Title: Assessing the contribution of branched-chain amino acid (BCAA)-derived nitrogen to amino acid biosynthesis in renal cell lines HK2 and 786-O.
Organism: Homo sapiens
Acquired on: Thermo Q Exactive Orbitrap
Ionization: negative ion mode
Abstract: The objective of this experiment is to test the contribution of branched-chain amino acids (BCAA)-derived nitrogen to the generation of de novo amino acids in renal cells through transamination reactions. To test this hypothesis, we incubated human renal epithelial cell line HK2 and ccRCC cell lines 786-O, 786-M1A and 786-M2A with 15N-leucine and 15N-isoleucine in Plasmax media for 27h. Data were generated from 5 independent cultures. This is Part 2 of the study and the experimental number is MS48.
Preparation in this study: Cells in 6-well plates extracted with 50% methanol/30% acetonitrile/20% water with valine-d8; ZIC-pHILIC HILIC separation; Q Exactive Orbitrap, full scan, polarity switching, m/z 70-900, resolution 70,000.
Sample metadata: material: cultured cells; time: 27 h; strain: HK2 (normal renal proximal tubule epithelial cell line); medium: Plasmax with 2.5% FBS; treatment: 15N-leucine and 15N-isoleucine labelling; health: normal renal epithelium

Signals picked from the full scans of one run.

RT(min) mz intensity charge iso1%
17.31 136.962 1.5e5 - -
17.31 134.985 1.3e5 - -
17.31 94.030 7.7e4 - -
17.33 105.936 8.5e5 - -
17.33 158.944 5.5e5 - -
17.33 118.951 2.4e5 - -
17.33 246.929 2.3e5 - -
17.33 306.897 1.9e5 - -
17.33 180.951 8.7e4 - -
17.35 500.814 2.9e5 - -
17.35 258.908 1.8e5 - -
17.35 332.900 1.6e5 - -
17.35 205.935 1.0e5 - -
17.37 224.915 6.5e5 - -
17.37 196.935 3.5e5 - -
17.37 266.929 3.4e5 - -
17.39 394.850 9.1e5 - -
17.39 288.886 2.7e5 - -
17.39 116.079 2.6e5 - -
17.39 200.957 2.6e5 - -
17.39 372.892 1.8e5 - -
17.39 306.921 1.5e5 - -
17.39 219.180 1.2e5 - -
17.41 370.872 3.9e5 - -
17.41 576.801 3.8e5 - -
17.41 187.955 3.5e5 - -
17.41 206.945 3.5e5 - -
17.41 244.962 2.9e5 - -
17.41 180.926 2.4e5 - -
17.41 480.852 2.3e5 - -
17.41 199.955 2.0e5 - -
17.41 246.897 2.0e5 - -
17.43 237.931 9.0e5 - -
17.43 311.891 7.7e5 - -
17.43 274.925 3.5e5 - -
17.43 138.998 2.9e5 - -
17.43 286.924 1.2e5 - -
17.45 167.960 9.3e5 - -
17.45 548.827 6.2e5 - -
17.45 588.834 6.0e5 - -
17.45 508.848 4.0e5 - -
17.45 503.823 3.6e5 - -
17.45 330.880 3.3e5 - -
17.45 690.275 3.3e5 - -
17.45 180.960 3.1e5 - -
17.45 184.959 2.8e5 - -
17.45 595.816 2.2e5 - -
17.45 478.857 1.0e5 - -
17.47 295.404 9.6e5 - -
17.47 560.315 9.6e5 2 83
17.47 462.867 8.5e5 - -
17.47 431.867 8.5e5 - -
17.47 334.875 7.7e5 - -
17.47 495.841 7.1e5 - -
17.47 188.930 6.3e5 - -
17.47 408.882 6.1e5 - -
17.47 470.837 5.7e5 - -
17.47 264.908 3.9e5 - -
17.47 359.891 3.8e5 - -
17.47 652.815 3.6e5 - -
17.47 710.270 3.1e5 - -
17.47 743.255 3.0e5 - -
17.47 162.936 3.0e5 - -
17.47 228.892 2.7e5 - -
17.47 340.908 2.6e5 - -
17.47 334.922 2.6e5 - -
17.47 180.970 2.5e5 - -
17.47 162.974 1.3e5 - -
17.49 100.001 9.6e5 - -
17.49 621.813 8.5e5 - -
17.49 674.795 8.0e5 - -
17.49 303.909 7.8e5 - -
17.49 84.009 7.8e5 - -
17.49 450.841 7.1e5 - -
17.49 397.859 6.7e5 - -
17.49 388.887 6.5e5 - -
17.49 434.843 6.1e5 - -
17.49 381.879 6.0e5 - -
17.49 355.901 4.7e5 - -
17.49 82.973 4.3e5 - -
17.49 663.804 4.0e5 - -
17.49 515.849 3.7e5 - -
17.49 436.843 3.5e5 - -
17.49 315.401 3.4e5 - -
17.49 399.883 3.2e5 - -
17.49 257.922 2.4e5 - -
17.49 694.801 1.6e5 - -
17.49 646.789 1.5e5 - -
17.49 85.986 1.5e5 - -
17.49 231.942 1.3e5 - -
17.49 286.889 1.2e5 - -
17.49 166.979 1.2e5 - -
17.49 79.864 1.0e5 - -
17.49 91.996 1.0e5 - -
17.52 84.990 1.0e6 - -
17.52 633.293 1.0e6 2 39
17.52 666.279 1.0e6 2 91
17.52 707.770 9.3e5 - -
17.52 643.795 9.2e5 - -
17.52 719.261 7.4e5 2 142
17.52 183.983 5.6e5 - -
17.52 555.824 4.8e5 - -
17.52 211.952 4.4e5 - -
17.52 454.351 4.0e5 - -
17.52 128.980 3.9e5 - -
17.52 523.818 3.8e5 - -
17.52 290.932 3.7e5 - -
17.52 556.804 3.7e5 - -
17.52 473.859 3.6e5 - -
17.52 205.965 3.1e5 - -
17.52 390.379 2.8e5 - -
17.52 278.927 1.8e5 - -
17.52 122.981 1.3e5 - -
17.54 489.852 1.0e6 - -
17.54 417.855 8.9e5 - -
17.54 686.275 8.4e5 2 76
17.54 400.894 7.9e5 - -
17.54 99.006 7.3e5 - -
17.54 102.990 7.2e5 - -
17.54 537.831 6.7e5 - -
17.54 574.819 6.1e5 - -
17.54 400.889 5.2e5 - -
17.54 739.257 5.2e5 2 55
17.54 230.947 4.5e5 - -
17.54 363.886 4.4e5 - -
17.54 293.919 4.4e5 - -
17.54 715.753 4.1e5 - -
17.54 165.973 3.9e5 - -
17.54 683.439 3.8e5 - -
17.54 534.814 3.6e5 - -
17.54 323.904 3.4e5 - -
17.54 716.786 3.3e5 - -
17.54 100.219 3.2e5 - -
17.54 732.090 3.2e5 - -
17.54 191.950 3.1e5 - -
17.54 551.323 3.1e5 - -
17.54 657.288 3.0e5 - -
17.54 124.983 3.0e5 - -
17.54 142.996 2.8e5 - -
17.54 83.726 2.7e5 - -
17.54 602.306 1.6e5 - -
17.54 141.981 1.4e5 - -
17.56 150.962 9.5e5 - -
17.56 726.747 9.0e5 - -
17.56 164.977 7.9e5 - -
17.56 314.918 7.0e5 - -
17.56 228.941 6.1e5 - -
17.56 383.888 4.8e5 - -
17.56 228.915 4.4e5 - -
17.56 522.863 4.2e5 - -
17.56 188.948 3.8e5 - -
17.56 253.926 3.7e5 - -
17.56 674.266 3.5e5 2 95
17.56 297.914 3.4e5 - -
17.56 294.854 3.2e5 - -
17.56 420.863 3.1e5 - -
17.56 334.869 3.1e5 - -
17.56 134.973 2.5e5 - -
17.56 169.968 1.4e5 - -
17.56 704.762 1.1e5 - -
17.58 162.939 6.6e5 - -
17.58 228.897 6.3e5 - -
17.58 580.311 5.0e5 - -
17.58 162.950 4.5e5 - -
17.58 100.975 4.4e5 - -
17.58 271.937 4.0e5 - -
17.58 334.836 3.0e5 - -
17.58 188.913 2.7e5 - -
17.58 228.963 2.5e5 - -
17.58 184.942 1.4e5 - -
17.58 122.954 1.0e5 - -
17.58 163.017 8.9e4 - -
17.60 587.795 9.7e5 - -
17.60 609.790 7.6e5 - -
17.60 662.774 6.2e5 - -
17.60 746.743 5.4e5 - -
17.60 100.976 4.1e5 - -
17.60 621.284 3.1e5 2 116
17.60 651.781 3.0e5 - -
17.60 540.805 2.5e5 - -
17.60 188.966 1.9e5 - -
17.62 409.356 1.0e6 - -
17.62 670.758 8.1e5 - -
17.62 356.374 7.4e5 - -
17.62 701.747 7.2e5 - -
17.62 648.765 6.5e5 - -
17.62 162.981 4.9e5 - -
17.62 712.751 4.6e5 - -
17.62 124.971 4.5e5 - -
17.62 568.301 4.5e5 2 96
17.62 266.928 2.3e5 - -
17.62 641.279 1.4e5 - -
17.64 575.787 8.6e5 - -
17.64 681.751 8.4e5 - -
17.64 469.823 7.1e5 - -
17.64 564.795 5.7e5 - -
17.64 168.961 5.6e5 - -
17.64 595.782 5.6e5 - -
17.64 689.737 5.1e5 - -
17.64 417.343 4.0e5 - -
